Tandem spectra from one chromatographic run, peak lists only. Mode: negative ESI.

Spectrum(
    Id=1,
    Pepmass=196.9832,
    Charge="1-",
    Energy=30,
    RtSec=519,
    mz=np.array([196.984,131.994,130.991,126.904]),
    relInt=np.array([100,1,37,2])
)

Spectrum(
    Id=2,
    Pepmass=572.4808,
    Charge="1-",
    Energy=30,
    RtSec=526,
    mz=np.array([146.706,113.735,92.412,65.558,60.243,58.831,53.620,50.133]),
    relInt=np.array([42,34,100,42,34,34,29,31])
)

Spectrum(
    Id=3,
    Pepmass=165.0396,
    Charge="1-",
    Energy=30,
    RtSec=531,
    mz=np.array([165.040,150.008,149.043,149.008,147.045,121.028,93.000,91.020,74.989]),
    relInt=np.array([39,9,2,100,3,10,4,2,2])
)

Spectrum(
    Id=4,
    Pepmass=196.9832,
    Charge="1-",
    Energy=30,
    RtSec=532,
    mz=np.array([196.983,130.991,126.904]),
    relInt=np.array([100,35,1])
)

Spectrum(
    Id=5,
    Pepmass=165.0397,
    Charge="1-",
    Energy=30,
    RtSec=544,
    mz=np.array([165.040,150.008,149.008,121.028,93.000]),
    relInt=np.array([35,7,100,4,4])
)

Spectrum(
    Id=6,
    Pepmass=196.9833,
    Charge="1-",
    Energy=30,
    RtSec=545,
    mz=np.array([196.983,130.991,126.904]),
    relInt=np.array([100,37,1])
)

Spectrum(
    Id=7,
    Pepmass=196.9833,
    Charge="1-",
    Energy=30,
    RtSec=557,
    mz=np.array([196.983,131.995,130.991,126.903]),
    relInt=np.array([100,1,33,1])
)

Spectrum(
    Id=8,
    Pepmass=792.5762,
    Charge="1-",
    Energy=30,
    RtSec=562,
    mz=np.array([480.308,331.264,330.254,329.249,309.280,303.233,285.260,284.267,283.264,281.249,270.252,269.248,259.242,256.236,255.233,224.070,196.037,168.042,140.011,78.958]),
    relInt=np.array([4,16,3,31,10,14,3,4,26,7,5,100,2,5,69,2,4,6,5,3])
)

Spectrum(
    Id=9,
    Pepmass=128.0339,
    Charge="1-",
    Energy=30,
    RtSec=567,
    mz=np.array([128.034,85.028,84.044,82.029]),
    relInt=np.array([100,1,1,3])
)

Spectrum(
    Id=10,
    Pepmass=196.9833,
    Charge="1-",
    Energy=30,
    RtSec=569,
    mz=np.array([196.983,131.995,130.991,126.904]),
    relInt=np.array([100,1,36,1])
)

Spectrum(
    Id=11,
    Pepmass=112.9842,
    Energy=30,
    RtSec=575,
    mz=np.array([112.984,68.994]),
    relInt=np.array([6,100])
)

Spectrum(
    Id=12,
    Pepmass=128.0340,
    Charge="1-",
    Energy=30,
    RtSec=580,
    mz=np.array([128.034,85.028,84.044,82.028]),
    relInt=np.array([100,1,1,3])
)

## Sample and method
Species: Homo sapiens
Instrument: Thermo LTQ XL
Study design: Lipidomic profiling of lung tissue from non-small cell lung cancer patients (adenocarcinoma and squamous cell carcinoma) to find discriminant lipids. Tumor tissue was compared with paired adjacent and distant normal tissue, with discovery and validation sets.
Material: lung tissue
Method: reversed phase C18 UPLC, LTQ XL
This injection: chromatography: Reversed phase; ACQUITY UPLC BEH C18 (50 x 2.1mm,1.7um)
Study: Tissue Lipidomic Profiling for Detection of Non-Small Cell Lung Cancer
